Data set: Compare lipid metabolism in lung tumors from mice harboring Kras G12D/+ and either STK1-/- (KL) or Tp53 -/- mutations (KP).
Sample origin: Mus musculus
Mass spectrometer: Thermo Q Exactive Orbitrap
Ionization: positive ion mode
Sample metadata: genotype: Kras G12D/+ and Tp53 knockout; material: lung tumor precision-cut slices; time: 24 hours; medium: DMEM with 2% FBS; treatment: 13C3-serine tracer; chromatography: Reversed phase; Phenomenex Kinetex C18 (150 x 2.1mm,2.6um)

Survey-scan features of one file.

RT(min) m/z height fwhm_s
12.12 762.662 2.7e6 6
12.12 757.644 2.5e6 6
12.12 744.330 1.4e6 7
12.12 739.427 8.9e5 6
12.13 751.626 4.3e6 7
12.13 1531.149 3.4e6 5
12.13 761.660 3.4e6 7
12.13 743.600 2.4e6 6
12.13 793.556 1.7e6 6
12.13 1495.221 1.4e6 4
12.13 1493.214 1.1e6 4
12.14 750.622 3.5e6 7
12.14 759.654 3.0e6 6
12.14 1496.048 2.5e6 5
12.14 1481.176 2.2e6 5
12.14 778.536 2.0e6 11
12.14 607.509 1.6e6 4
12.14 756.644 1.5e6 5
12.14 610.183 1.3e6 6
12.15 746.609 5.4e6 7
12.15 798.590 2.5e6 10
12.15 755.639 1.8e6 7
12.16 1506.148 4.4e6 6
12.16 1532.148 2.8e6 5
12.16 1426.085 2.6e6 4
12.16 765.674 2.0e6 7
12.16 1515.099 1.6e6 4
12.16 770.510 1.4e6 8
12.17 758.651 1.9e6 6
12.17 1488.102 1.7e6 3
12.17 794.625 1.3e6 6
12.17 1577.171 1.0e6 5
12.17 754.538 6.4e6 6
12.17 1438.121 1.9e6 5
12.18 1490.096 5.2e6 4
12.18 813.610 1.6e6 3
12.18 994.786 1.2e6 11
12.18 1480.072 1.2e6 6
12.18 1506.090 1.0e6 10
12.19 730.538 3.2e6 6
12.19 1550.152 1.9e6 8
12.19 1416.043 1.3e6 4
12.19 1466.056 1.0e6 3
12.20 583.508 6.1e6 5
12.20 746.509 5.6e6 5
12.20 1516.113 2.3e6 3
12.20 1534.159 1.8e6 5
12.20 697.592 1.1e6 13
12.20 971.788 7.2e5 4
12.21 1434.090 3.0e6 5
12.21 1511.162 1.3e6 3
12.22 816.590 6.1e6 5
12.22 1424.049 4.9e6 5
12.22 1508.105 4.6e6 6
12.22 1498.063 2.3e6 5
12.22 731.542 1.8e6 5
12.22 1576.167 1.4e6 4
12.22 609.524 1.1e6 10
12.22 502.293 1.0e6 3
12.22 1560.174 1.0e6 4
12.22 1594.177 9.6e5 2
12.23 571.579 4.6e6 6
12.23 1479.156 4.2e6 6
12.23 669.334 2.7e6 4
12.23 559.508 1.0e6 8
12.24 1512.172 1.4e6 4
12.24 823.603 1.4e6 6
12.24 1540.945 1.1e6 5
12.24 551.504 1.1e6 18
12.24 1553.173 4.9e6 9
12.24 1466.154 1.1e6 2
12.24 722.511 6.6e5 6
12.25 1534.120 3.2e6 6
12.25 1507.180 1.9e6 4
12.25 798.541 1.4e6 10
12.26 564.535 1.8e6 6
12.26 730.555 1.0e6 5
12.26 1467.061 8.6e5 5
12.27 1552.169 4.8e6 7
12.27 1578.184 2.2e6 7
12.27 1481.127 2.0e6 5
12.27 1418.058 8.9e5 4
12.28 1476.077 4.6e6 6
12.28 1506.177 4.1e6 5
12.28 1442.059 3.4e6 7
12.28 1463.121 2.7e6 7
12.28 546.524 2.5e6 7
12.28 822.601 2.5e6 7
12.28 1428.075 1.8e6 4
12.28 770.870 9.1e5 6
12.28 799.544 6.2e5 3
12.29 585.524 4.5e6 6
12.29 561.524 7.3e5 5
12.30 1444.073 5.7e6 5
12.30 1436.068 1.7e6 4
12.30 704.578 1.5e6 14
12.30 1490.139 1.2e6 5
12.31 577.519 4.6e6 6
12.31 1480.123 4.3e6 5
12.31 721.546 3.6e6 6
12.31 1500.079 2.1e6 8
12.31 780.553 1.5e6 6
12.31 1420.073 9.4e5 5
12.31 1468.076 2.7e6 5
12.31 1536.134 2.6e6 11
12.31 773.528 1.0e6 8
12.31 704.525 7.6e5 3
12.31 1466.058 7.3e5 4
12.32 1508.164 3.5e6 6
12.32 688.527 2.6e6 6
12.32 1483.153 1.1e6 7
12.32 815.777 9.8e5 19
12.32 522.525 8.9e5 4
12.32 765.525 6.6e5 7
12.33 978.848 8.1e5 6
12.33 722.551 7.2e5 5
12.34 730.574 3.3e6 7
12.34 1563.210 1.7e6 6
12.34 556.493 1.3e6 5
12.34 1498.118 1.0e6 5
12.34 605.550 9.9e5 6
12.35 796.632 6.7e6 9
12.35 798.601 5.4e6 10
12.35 1513.139 3.5e6 8
12.35 1538.149 1.9e6 8
12.35 1502.091 1.2e6 6
12.35 611.540 1.1e6 6
12.35 1537.191 1.1e6 3
12.35 864.678 1.0e6 4
12.35 584.561 9.2e5 4
12.35 856.815 8.9e5 10
12.35 979.853 8.3e5 5
12.35 531.462 8.1e5 5
12.35 824.752 8.1e5 6
12.36 1594.179 6.6e6 5
12.36 813.770 4.7e6 18
12.36 1568.162 4.2e6 4
12.36 1552.127 2.4e6 4
12.36 521.457 1.7e6 7
12.36 690.544 1.3e6 7
12.36 1628.200 1.2e6 3
12.36 1542.090 1.1e6 5
12.36 1540.163 1.1e6 3
12.36 887.780 9.4e5 4
12.36 1558.121 9.4e5 5
12.36 1586.152 9.2e5 6
12.36 1668.197 8.2e5 3
12.36 1577.174 7.7e5 5
12.37 745.621 6.7e6 5
12.37 732.590 5.2e6 7
12.37 856.582 3.0e6 3
12.37 1544.104 2.1e6 4
12.37 802.625 1.6e6 6
12.37 1605.204 1.6e6 6
12.37 778.564 1.5e6 10
12.37 1627.151 1.5e6 3
12.37 788.675 1.1e6 12
12.37 811.748 1.0e6 6
12.37 680.525 9.0e5 4
12.37 1510.082 6.4e5 2
12.38 814.535 2.5e6 4
12.38 1580.198 2.5e6 7
12.38 804.591 2.1e6 5
12.38 800.559 2.1e6 4
12.38 1504.127 1.2e6 6
12.38 740.550 1.2e6 3
12.38 818.590 1.1e6 6
12.38 925.726 1.0e6 6
12.38 863.812 9.6e5 5
12.38 1590.227 8.9e5 5
12.38 549.488 7.9e5 7
12.38 731.691 6.9e5 6
12.38 852.800 6.6e5 8
12.38 875.711 6.4e5 6
12.38 1638.229 6.2e5 3
12.38 651.535 2.3e6 4
12.38 630.509 2.3e6 4
12.38 1584.099 1.4e6 4
12.38 1526.113 1.2e6 4
12.38 1516.075 1.1e6 8
12.38 813.547 9.6e5 7
12.38 862.808 8.7e5 4
12.38 704.560 8.4e5 8
12.38 932.846 7.0e5 7
12.38 933.812 6.6e5 4
12.39 720.592 3.0e6 2
12.39 534.524 2.8e6 5
12.39 1528.129 2.4e6 8
12.39 1604.200 1.9e6 7
12.39 552.535 1.8e6 5
12.39 1311.851 1.7e6 9
12.39 1520.103 1.7e6 8
12.39 1539.154 1.4e6 5
12.39 1606.207 1.2e6 7
12.39 845.609 1.1e6 7
12.39 783.609 1.1e6 4
12.39 1354.894 8.5e5 4
12.39 888.783 6.9e5 4
12.40 832.583 6.4e6 6
12.40 1644.195 4.6e6 4
12.40 1562.151 1.7e6 7
12.40 1340.877 6.9e5 7
12.40 1313.859 6.9e5 3
12.41 1545.166 5.9e6 6
12.41 1602.145 4.5e6 4
12.41 1560.097 3.6e6 4
12.41 1589.221 9.9e5 7
12.41 910.632 7.9e5 6
12.42 1534.179 3.0e6 6
12.42 1582.208 9.7e5 7
12.42 627.504 8.0e5 9
12.42 759.637 6.2e5 4
12.43 780.590 4.4e6 11
12.43 833.586 3.7e6 6
12.43 814.612 3.3e6 6
12.43 1494.088 3.0e6 6
12.43 860.616 2.8e6 10
12.43 1312.855 1.3e6 8
12.44 721.582 4.6e6 3
12.44 1557.158 3.6e6 7
12.44 791.539 2.6e6 6
12.44 1466.150 2.1e6 7
12.44 1502.114 1.8e6 5
12.45 603.535 4.1e6 8
12.45 1478.154 4.0e6 8
12.45 1532.148 3.0e6 5
12.45 606.509 2.0e6 5
12.45 1595.247 1.3e6 7
12.45 1493.078 1.2e6 11
12.45 767.607 1.1e6 10
12.45 1338.871 3.1e6 10
12.45 1600.207 1.5e6 7
12.45 589.482 1.1e6 3
12.45 1444.111 1.1e6 12
12.45 1548.136 6.2e5 7
12.46 886.632 2.9e6 9
12.47 1462.121 4.7e6 5
12.47 790.536 4.7e6 8
12.47 1530.142 4.3e6 5
12.47 1575.204 3.4e6 6
12.47 1452.137 2.8e6 9
12.47 861.619 2.0e6 9
12.47 1496.100 1.8e6 10
12.47 1525.141 1.6e6 3
12.47 1533.156 1.3e6 5
12.47 1507.096 1.3e6 4
12.47 830.007 1.2e6 7
12.47 903.037 1.2e6 8
12.47 822.627 1.2e6 10
12.48 1337.867 4.8e6 9
12.48 1489.102 2.3e6 5
12.48 512.197 1.8e6 7
12.48 818.570 1.7e6 6
12.48 1492.075 1.5e6 9
12.48 806.606 8.8e5 12
12.49 604.538 2.1e6 7
12.49 1339.874 2.0e6 11
12.49 756.590 1.9e6 3
12.49 715.547 1.0e6 7
12.49 862.808 8.5e5 17
12.49 831.635 8.3e5 5
12.49 1420.075 7.5e5 3
12.49 766.682 6.5e5 5
12.50 582.509 5.0e6 7
12.50 1444.072 1.0e6 6
12.50 1293.878 9.8e5 5
12.50 1527.220 9.5e5 5
12.51 547.472 4.2e6 6
12.51 778.576 3.7e6 8
12.51 854.781 1.4e6 14
12.51 1468.164 9.3e5 7
12.51 791.615 9.2e5 10
12.51 1647.214 7.8e5 2
12.51 1531.189 5.2e6 8
12.51 714.544 1.7e6 8
12.52 742.574 6.4e6 7
12.52 537.535 4.4e6 6
12.52 771.636 1.8e6 6
12.52 1554.187 1.5e6 5
12.52 856.788 1.4e6 24
12.52 860.802 1.4e6 14
12.52 691.622 8.3e5 6
12.52 1589.225 7.8e5 5
12.52 730.624 7.2e5 3
12.53 656.525 5.3e6 6
12.53 782.606 4.5e6 6
12.53 816.552 1.2e6 4
12.53 759.610 1.1e6 7
12.53 855.811 1.0e6 20
12.53 979.852 7.2e5 8
12.53 1484.103 6.4e5 8
12.54 1454.149 3.4e6 8
12.54 764.676 2.6e6 10
12.54 1480.164 2.5e6 9
12.54 1497.200 1.5e6 4
12.54 1494.184 1.5e6 5
12.54 1492.167 1.2e6 8
12.54 1565.225 1.1e6 5
12.54 858.598 9.6e5 5
12.54 1514.194 8.7e5 6
12.54 1561.195 8.4e5 12
12.54 748.982 8.4e5 4
12.54 653.551 8.4e5 4
12.54 937.827 7.9e5 8
12.55 861.805 1.7e6 20
12.55 815.554 7.1e5 6
12.55 1497.961 6.2e5 3
12.56 678.544 4.1e6 6
12.56 1489.140 3.5e6 9
12.56 764.560 2.3e6 9
12.56 844.606 1.7e6 10
12.56 1446.086 1.6e6 6
12.56 910.822 1.2e6 12
12.56 887.778 9.6e5 22
12.56 847.690 8.8e5 3
12.56 1477.141 8.4e5 10
12.56 863.812 7.3e5 12
12.57 778.626 4.2e6 5
12.57 1481.171 2.6e6 7
12.57 1465.178 2.4e6 6
12.57 826.677 2.3e6 5
12.57 758.606 1.7e6 7
12.57 970.719 1.6e6 5
12.57 1420.112 1.6e6 5
12.57 1462.161 1.2e6 5
12.57 887.685 9.6e5 7
12.57 1448.097 9.2e5 4
12.57 577.519 6.5e5 19
12.58 730.540 4.8e6 6
12.58 684.203 3.8e6 5
12.58 1422.125 3.3e6 4
12.58 1470.089 3.0e6 6
12.58 1512.138 2.0e6 8
12.58 1436.105 1.9e6 5
12.58 1497.109 1.8e6 5
12.58 853.778 1.7e6 34
12.58 812.544 1.5e6 10
12.58 812.751 1.2e6 15
12.58 930.840 9.4e5 4
12.58 551.503 8.6e5 21
12.58 863.685 3.0e6 6
12.58 951.803 2.6e6 14
12.58 857.792 2.0e6 31
12.58 802.575 9.8e5 6
12.58 930.804 7.6e5 24
12.58 1515.196 7.5e5 3
12.59 561.524 4.4e6 6
12.59 1464.174 3.1e6 6
12.59 1446.130 1.7e6 5
12.59 933.814 1.2e6 12
12.59 828.642 1.2e6 5
12.60 797.653 6.0e6 7
12.60 855.784 1.9e6 17
12.60 1447.092 1.7e6 6
12.60 717.563 8.3e5 8
12.60 1313.868 6.8e5 5
12.61 811.749 2.4e6 21
12.61 928.833 2.3e6 23
12.61 694.598 1.9e6 5
12.61 615.498 1.8e6 6
12.61 808.622 1.1e6 6
12.61 978.849 1.0e6 10
12.61 1426.064 9.2e5 4
12.61 1437.109 8.6e5 6
12.61 826.623 7.4e5 4
12.62 1454.096 5.0e6 5
12.62 540.504 4.7e6 5
12.62 575.541 3.7e6 5
12.62 1448.141 2.8e6 4
12.62 562.528 1.8e6 7
12.62 554.551 1.5e6 4
12.62 1467.190 1.1e6 6
12.62 597.487 1.1e6 10
12.62 1496.145 7.3e5 4
12.63 660.541 2.6e6 6
12.63 663.551 1.5e6 5
12.63 931.808 1.2e6 21
12.64 950.800 6.2e6 16
12.64 756.635 5.9e6 5
12.64 1407.096 2.9e6 5
12.64 591.498 1.7e6 8
12.64 1473.106 1.6e6 9
12.64 935.821 1.2e6 10
12.64 1490.189 1.1e6 5
12.64 911.825 1.1e6 20
12.64 748.641 9.9e5 5
12.64 981.859 8.4e5 6
12.64 1521.109 8.2e5 6
12.64 535.472 7.7e5 11
12.64 984.896 6.8e5 7
12.64 711.496 6.5e5 3
12.65 1478.095 2.0e6 6
12.65 848.616 1.7e6 6
12.65 883.758 1.6e6 15
12.65 552.635 1.4e6 8
12.65 1175.814 1.3e6 2
12.65 1498.161 1.2e6 14
12.65 1608.290 9.7e5 6
12.65 902.790 9.4e5 6
12.65 1541.210 7.3e5 3
